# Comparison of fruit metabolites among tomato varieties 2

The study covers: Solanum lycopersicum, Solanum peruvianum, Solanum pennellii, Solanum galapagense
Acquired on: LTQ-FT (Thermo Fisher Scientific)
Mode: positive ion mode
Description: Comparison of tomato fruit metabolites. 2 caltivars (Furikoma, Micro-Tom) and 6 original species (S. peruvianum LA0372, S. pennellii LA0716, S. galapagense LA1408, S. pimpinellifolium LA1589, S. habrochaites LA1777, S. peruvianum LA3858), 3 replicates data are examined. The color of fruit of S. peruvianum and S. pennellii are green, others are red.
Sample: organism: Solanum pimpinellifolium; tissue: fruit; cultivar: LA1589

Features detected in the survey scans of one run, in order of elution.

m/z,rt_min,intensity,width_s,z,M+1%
610.303,35.85,5.9e3,36,-,-
266.233,35.88,5.0e4,32,-,-
679.391,35.88,4.7e4,11,-,-
381.036,35.88,2.4e4,9,-,-
810.900,35.88,2.4e4,25,2,68
324.207,35.88,9.0e3,17,-,-
784.562,35.88,5.7e3,22,-,-
309.998,35.91,1.6e4,9,-,-
810.882,35.91,1.3e4,23,-,-
198.185,35.97,1.4e4,33,-,-
540.621,36.00,8.4e3,19,3,84
759.447,36.00,4.7e3,13,-,-
142.098,36.03,3.2e4,11,-,-
235.178,36.03,3.1e4,11,-,-
469.354,36.12,5.0e4,497,-,-
810.435,36.12,1.3e4,29,-,-
609.239,36.12,8.7e3,12,-,-
379.039,36.15,8.5e4,28,1,10
236.184,36.15,8.0e4,39,-,-
610.274,36.15,3.7e4,444,-,-
607.266,36.15,1.7e4,50,-,-
1120.728,36.15,1.0e4,54,-,-
267.236,36.15,7.7e3,9,-,-
781.539,36.15,5.4e3,24,-,-
142.098,36.18,3.3e4,12,-,-
253.086,36.18,2.8e4,20,-,-
481.763,36.18,2.0e4,10,-,-
309.998,36.18,1.9e4,20,-,-
1125.687,36.18,1.1e4,63,-,-
541.617,36.23,1.3e4,38,-,-
143.118,36.26,1.2e4,18,-,-
380.042,36.26,5.9e3,13,-,-
327.005,36.29,1.7e4,11,-,-
758.599,36.29,8.4e3,36,-,-
1077.581,36.31,1.8e4,8,-,-
818.413,36.31,1.7e4,151,-,-
1051.565,36.31,1.6e4,8,-,-
833.520,36.31,1.3e4,51,-,-
249.206,36.34,3.9e4,16,-,-
468.755,36.34,2.9e4,10,2,48
540.956,36.34,8.1e3,10,-,-
610.296,36.37,1.1e4,54,-,-
609.242,36.37,8.2e3,13,-,-
377.042,36.40,8.5e4,45,-,-
379.039,36.42,8.3e4,51,-,-
142.098,36.42,2.2e4,11,-,-
1028.548,36.42,1.2e4,14,-,-
540.937,36.42,1.2e4,25,-,-
266.233,36.45,4.4e4,26,-,-
309.998,36.45,2.0e4,80,-,-
469.348,36.45,1.1e4,32,-,-
810.936,36.45,1.1e4,93,-,-
249.203,36.45,6.9e3,12,-,-
236.178,36.45,5.5e3,14,-,-
308.001,36.48,2.1e4,72,-,-
143.118,36.48,8.6e3,14,-,-
236.184,36.51,7.5e4,19,-,-
540.604,36.51,1.8e4,85,-,-
545.944,36.51,1.4e4,11,-,-
224.186,36.51,9.8e3,17,-,-
1101.660,36.54,9.9e3,94,-,-
382.025,36.54,6.8e3,13,-,-
249.206,36.57,3.9e4,53,-,-
394.312,36.57,9.4e3,12,-,-
235.175,36.57,6.7e3,13,-,-
811.382,36.60,8.0e3,24,-,-
518.325,36.63,7.7e4,12,1,26
253.086,36.66,2.5e4,29,-,-
294.264,36.66,1.0e4,11,-,-
142.098,36.72,3.1e4,29,-,-
810.448,36.72,5.7e3,24,-,-
266.233,36.75,4.0e4,29,-,-
380.037,36.75,1.0e4,31,-,-
811.401,36.75,8.5e3,13,-,-
143.118,36.78,9.1e3,16,-,-
235.176,36.78,7.8e3,92,-,-
308.001,36.81,1.5e4,15,-,-
382.029,36.84,1.4e4,9,-,-
540.938,36.84,1.3e4,25,-,-
759.591,36.84,8.7e3,62,-,-
541.274,36.84,6.4e3,22,-,-
271.188,36.91,1.1e4,19,-,-
343.266,36.91,9.4e3,32,-,-
377.041,36.94,7.3e4,7,-,-
740.524,36.94,9.4e3,24,-,-
345.282,36.94,8.3e3,16,-,-
308.001,36.97,1.6e4,17,-,-
224.186,36.97,1.2e4,60,-,-
781.540,36.97,9.5e3,24,-,-
780.573,36.97,5.6e3,13,-,-
142.097,37.03,3.1e4,11,-,-
811.401,37.03,1.0e4,26,-,-
811.920,37.06,3.6e4,391,-,-
1077.579,37.06,1.7e4,11,-,-
540.956,37.06,8.7e3,40,-,-
810.434,37.08,1.3e4,53,-,-
478.287,37.11,7.0e4,10,1,27
810.899,37.11,2.6e4,223,-,-
143.118,37.11,1.3e4,11,-,-
1495.791,37.11,1.2e4,28,-,-
540.930,37.11,6.4e3,11,-,-
894.536,37.13,1.0e4,18,-,-
380.042,37.13,8.9e3,21,-,-
236.186,37.13,6.2e3,18,-,-
780.537,37.19,1.8e4,69,1,47
381.036,37.21,2.5e4,31,-,-
378.018,37.21,6.1e3,37,-,-
382.029,37.24,1.7e4,26,-,-
810.381,37.24,1.6e4,105,2,97
1141.660,37.24,9.4e3,7,-,-
1101.697,37.27,5.6e4,1424,1,70
812.420,37.27,9.7e3,24,-,-
1123.640,37.30,8.3e3,83,-,-
541.613,37.33,1.4e4,16,-,-
249.206,37.36,3.9e4,15,-,-
284.331,37.36,3.0e4,9,-,-
824.566,37.36,1.6e4,56,-,-
239.212,37.36,1.3e4,53,-,-
379.040,37.39,6.9e4,7,-,-
198.185,37.39,7.8e3,13,-,-
609.241,37.39,6.8e3,35,-,-
470.358,37.42,1.6e4,147,-,-
377.042,37.45,8.5e4,13,-,-
610.295,37.45,1.1e4,24,-,-
655.391,37.51,1.2e4,7,-,-
469.348,37.51,1.1e4,49,-,-
1119.693,37.51,6.3e3,38,-,-
1102.667,37.51,4.5e3,18,-,-
266.233,37.54,3.5e4,16,-,-
142.098,37.54,3.1e4,15,-,-
380.037,37.54,1.1e4,16,-,-
760.561,37.54,9.3e3,24,-,-
541.274,37.54,8.0e3,16,-,-
1139.612,37.54,5.2e3,16,-,-
781.559,37.64,6.4e4,300,-,-
308.001,37.64,2.0e4,42,-,-
540.604,37.64,1.5e4,66,-,-
759.590,37.64,7.0e3,18,-,-
288.254,37.67,3.5e4,11,-,-
382.030,37.67,1.6e4,44,-,-
846.551,37.70,2.7e4,37,1,58
959.515,37.70,2.0e4,10,-,-
541.617,37.70,1.1e4,10,-,-
494.325,37.75,9.7e3,10,-,-
810.436,37.75,9.3e3,33,-,-
1125.687,37.78,1.1e4,24,-,-
706.432,37.78,9.5e3,8,-,-
740.525,37.78,7.7e3,37,-,-
478.287,37.81,6.9e4,11,1,26
864.563,37.81,9.6e3,13,-,-
762.458,37.83,1.4e4,16,-,-
379.043,37.83,7.6e3,15,-,-
376.023,37.83,6.1e3,16,-,-
309.998,37.86,1.9e4,16,-,-
343.267,37.86,1.3e4,32,-,-
811.402,37.86,8.9e3,35,-,-
610.323,37.86,4.4e3,8,-,-
541.617,37.94,7.4e3,14,-,-
380.042,37.94,7.3e3,30,-,-
810.449,37.94,4.8e3,13,-,-
249.206,37.99,3.3e4,21,-,-
381.036,37.99,2.3e4,19,-,-
790.225,37.99,8.5e3,13,-,-
415.207,38.02,7.0e4,12,1,27
867.374,38.02,5.0e4,10,1,70
432.233,38.02,2.5e4,12,-,-
299.149,38.02,2.4e4,7,-,-
649.386,38.02,2.3e4,12,-,-
446.254,38.02,2.2e4,10,-,-
1172.779,38.02,1.8e4,7,1,83
358.369,38.02,1.8e4,12,-,-
516.296,38.02,1.8e4,8,-,-
453.169,38.02,1.7e4,12,-,-
792.222,38.02,8.8e3,8,-,-
415.217,38.05,3.2e4,7,-,-
502.281,38.05,2.7e4,7,-,-
794.238,38.05,2.4e4,10,-,-
460.270,38.05,1.8e4,12,-,-
1023.457,38.05,1.5e4,15,-,-
377.032,38.13,4.4e3,16,-,-
869.491,38.19,1.3e4,24,-,-
759.590,38.22,8.2e3,11,-,-
382.030,38.25,1.8e4,16,-,-
610.296,38.25,9.8e3,16,-,-
308.001,38.28,1.8e4,31,-,-
810.383,38.28,1.3e4,31,2,94
826.525,38.28,1.2e4,32,-,-
1120.733,38.28,1.1e4,96,-,-
782.561,38.31,1.8e4,161,-,-
810.937,38.37,9.4e3,42,-,-
784.586,38.40,3.9e4,371,-,-
266.233,38.40,3.4e4,28,-,-
309.998,38.40,1.8e4,23,-,-
143.118,38.40,9.3e3,20,-,-
236.184,38.43,7.8e4,33,-,-
142.098,38.43,3.3e4,55,-,-
830.556,38.43,1.6e4,40,-,-
446.760,38.43,1.5e4,13,-,-
818.915,38.46,1.4e4,11,-,-
812.421,38.46,1.2e4,34,-,-
811.384,38.46,8.0e3,16,-,-
253.086,38.49,1.7e4,19,-,-
780.575,38.49,6.6e3,25,-,-
732.555,38.52,1.3e4,30,-,-
540.621,38.52,8.9e3,23,-,-
198.185,38.52,8.1e3,26,-,-
345.282,38.52,6.7e3,27,-,-
142.098,38.55,2.5e4,7,-,-
239.212,38.55,1.2e4,57,-,-
781.540,38.55,1.0e4,28,-,-
524.362,38.55,9.2e3,7,-,-
381.036,38.58,2.4e4,26,-,-
249.206,38.61,3.3e4,29,-,-
459.768,38.61,1.6e4,8,-,-
224.186,38.61,1.1e4,7,-,-
1495.786,38.61,1.0e4,10,-,-
761.580,38.61,9.5e3,10,-,-
834.526,38.61,8.0e3,26,-,-
697.481,38.63,9.9e3,13,-,-
811.402,38.69,9.8e3,26,-,-
142.098,38.71,2.5e4,38,-,-
382.030,38.71,1.8e4,82,-,-
810.381,38.71,1.4e4,46,-,-
1141.662,38.71,1.4e4,20,-,-
681.407,38.71,1.3e4,6,-,-
759.590,38.71,9.7e3,43,-,-
609.309,38.71,8.3e3,46,-,-
610.295,38.71,8.0e3,12,-,-
309.998,38.74,1.6e4,20,-,-
376.023,38.74,6.3e3,9,-,-
377.042,38.77,8.4e4,32,-,-
379.039,38.77,8.3e4,37,-,-
540.604,38.77,1.8e4,12,3,78
1128.617,38.77,1.5e4,9,-,-
520.348,38.82,5.0e4,12,1,22
609.291,38.82,3.2e4,43,-,-
810.435,38.84,1.3e4,43,-,-
524.364,38.87,1.9e4,29,-,-
812.423,38.87,9.4e3,8,-,-
236.184,38.89,8.5e4,26,-,-
142.098,38.89,2.4e4,6,-,-
846.549,38.92,8.4e3,21,-,-
377.046,38.97,8.0e3,41,-,-
759.557,39.00,2.3e4,214,-,-
253.086,39.00,1.4e4,40,-,-
249.206,39.03,2.9e4,15,-,-
810.884,39.03,1.2e4,50,-,-
236.182,39.03,1.1e4,19,-,-
469.347,39.03,6.3e3,15,-,-
381.036,39.05,2.4e4,34,-,-
869.491,39.05,2.3e4,26,1,52
541.616,39.05,1.1e4,22,-,-
1054.620,39.08,1.6e4,7,-,-
540.621,39.08,8.9e3,30,-,-
338.342,39.11,1.9e4,15,-,-
239.212,39.14,9.6e3,14,-,-
376.021,39.14,6.0e3,12,-,-
377.042,39.17,8.0e4,30,-,-
433.258,39.17,1.0e4,9,-,-
609.240,39.17,6.2e3,33,-,-
610.214,39.17,5.7e3,9,-,-
143.118,39.23,8.7e3,12,-,-
235.175,39.23,8.5e3,28,-,-
379.044,39.26,5.1e3,16,-,-
433.259,39.29,1.4e4,10,-,-
327.272,39.29,8.8e3,16,-,-
610.304,39.29,4.3e3,12,-,-
309.998,39.35,1.6e4,7,-,-
758.510,39.35,4.1e3,9,-,-
785.591,39.38,1.5e4,192,-,-
811.401,39.38,1.4e4,14,-,-
545.945,39.38,9.3e3,13,-,-
239.212,39.41,1.1e4,9,-,-
541.615,39.41,9.3e3,23,-,-
143.060,39.41,8.0e3,15,-,-
236.178,39.41,4.3e3,13,-,-
833.521,39.47,1.7e4,118,-,-
469.348,39.49,1.2e4,42,-,-
380.042,39.49,1.0e4,43,-,-
327.271,39.49,9.4e3,25,-,-
810.449,39.49,5.3e3,11,-,-
546.280,39.57,1.2e4,8,-,-
759.591,39.57,1.1e4,24,-,-
377.042,39.60,8.0e4,12,-,-
249.206,39.62,2.9e4,46,-,-
309.998,39.62,1.9e4,17,-,-
1495.777,39.62,1.5e4,21,-,-
1118.685,39.62,1.4e4,9,1,49
781.542,39.62,7.5e3,14,-,-
1128.615,39.65,1.9e4,9,1,82
376.023,39.65,7.1e3,19,-,-
609.240,39.65,6.9e3,20,-,-
520.348,39.67,5.4e4,12,1,18
381.036,39.67,2.4e4,37,-,-
339.346,39.67,2.3e4,23,-,-
820.500,39.67,1.1e4,9,-,-
433.260,39.67,8.3e3,9,-,-
520.362,39.67,7.0e3,14,-,-
541.616,39.70,1.0e4,15,-,-
142.098,39.72,2.4e4,18,-,-
522.284,39.72,2.0e4,17,-,-
810.382,39.72,1.6e4,17,2,81
1101.659,39.72,1.4e4,44,-,-
784.564,39.77,5.2e3,15,-,-
236.184,39.82,8.3e4,6,-,-
844.537,39.82,9.9e3,37,-,-
541.617,39.85,1.5e4,41,-,-
198.185,39.85,1.2e4,32,-,-
1123.641,39.88,8.2e3,60,-,-
235.175,39.88,6.9e3,28,-,-
378.020,39.88,6.1e3,11,-,-
540.958,39.88,5.0e3,14,-,-
142.097,39.90,1.9e4,14,-,-
907.583,39.95,1.9e4,9,-,-
311.222,39.97,2.3e4,6,-,-
377.047,39.97,8.5e3,37,-,-
541.273,39.97,7.8e3,21,-,-
610.214,39.97,7.7e3,34,-,-
382.030,40.00,1.6e4,31,-,-
761.581,40.00,1.0e4,26,-,-
1120.734,40.00,1.0e4,46,-,-
266.233,40.02,3.1e4,25,-,-
1102.663,40.02,9.6e3,31,-,-
311.222,40.05,5.1e4,6,-,-
540.939,40.05,1.6e4,38,-,-
143.118,40.05,8.1e3,6,-,-
811.388,40.05,7.8e3,14,-,-
760.560,40.05,7.3e3,14,-,-
381.036,40.10,2.5e4,51,-,-
142.098,40.10,1.8e4,31,-,-
546.281,40.10,9.1e3,13,-,-
376.023,40.10,6.0e3,13,-,-
235.175,40.13,6.3e3,20,-,-
271.188,40.18,8.7e3,11,-,-
758.599,40.21,1.2e4,80,-,-
811.401,40.21,1.1e4,29,-,-
236.184,40.24,7.9e4,11,-,-
836.495,40.24,3.7e4,10,1,35
540.604,40.24,1.9e4,32,-,-
379.044,40.24,7.3e3,18,-,-
540.624,40.27,1.1e4,11,-,-
143.060,40.27,7.7e3,18,-,-
143.118,40.29,8.5e3,11,-,-
311.222,40.32,9.4e3,8,-,-
338.330,40.32,4.8e3,20,-,-
339.346,40.34,8.5e4,23,-,-
266.233,40.34,2.8e4,15,-,-
541.272,40.34,6.3e3,12,-,-
480.302,40.37,4.0e4,10,1,22
308.001,40.37,2.2e4,136,-,-
478.427,40.37,1.4e4,43,-,-
810.884,40.37,1.3e4,21,-,-
443.389,40.37,9.5e3,35,-,-
740.524,40.37,8.1e3,13,-,-
541.282,40.39,4.1e4,15,-,-
758.587,40.41,2.7e4,152,-,-
461.400,40.41,1.8e4,42,-,-
469.347,40.41,1.1e4,20,-,-
546.278,40.41,6.1e3,16,-,-
379.029,40.41,5.2e3,9,-,-
249.206,40.46,2.8e4,46,-,-
340.349,40.49,1.3e4,12,-,-
380.042,40.54,9.7e3,25,-,-
266.233,40.57,3.0e4,9,-,-
309.998,40.57,1.9e4,37,-,-
541.617,40.57,1.8e4,18,-,-
836.494,40.57,1.4e4,15,-,-
143.118,40.57,1.0e4,18,-,-
744.554,40.57,1.0e4,18,-,-
271.188,40.57,6.8e3,15,-,-
382.030,40.59,1.4e4,21,-,-
760.578,40.62,4.7e4,315,-,-
236.184,40.64,8.1e4,9,-,-
758.553,40.64,4.9e4,473,-,-
309.998,40.64,1.7e4,8,-,-
609.240,40.64,9.2e3,62,-,-
540.956,40.67,7.4e3,21,-,-
780.537,40.69,1.2e4,57,-,-
239.212,40.69,1.1e4,26,-,-
610.296,40.69,1.1e4,23,-,-
541.275,40.69,5.7e3,11,-,-
540.604,40.72,2.0e4,25,-,-
915.525,40.72,1.4e4,8,-,-
683.466,40.72,8.7e3,26,-,-
810.383,40.74,1.4e4,14,-,-
759.591,40.74,1.2e4,17,-,-
309.998,40.80,2.3e4,8,-,-
1118.683,40.80,9.9e3,17,-,-
338.329,40.80,7.6e3,20,-,-
759.557,40.82,2.8e4,110,-,-
484.415,40.82,1.5e4,11,-,-
1124.644,40.82,8.3e3,39,-,-
249.206,40.85,2.7e4,34,-,-
382.030,40.85,1.6e4,25,-,-
1139.616,40.85,7.9e3,14,-,-
266.233,40.87,3.0e4,23,-,-
540.939,40.87,1.5e4,44,-,-
253.086,40.87,9.6e3,25,-,-
609.291,40.92,2.8e4,11,-,-
381.036,40.92,2.5e4,27,-,-
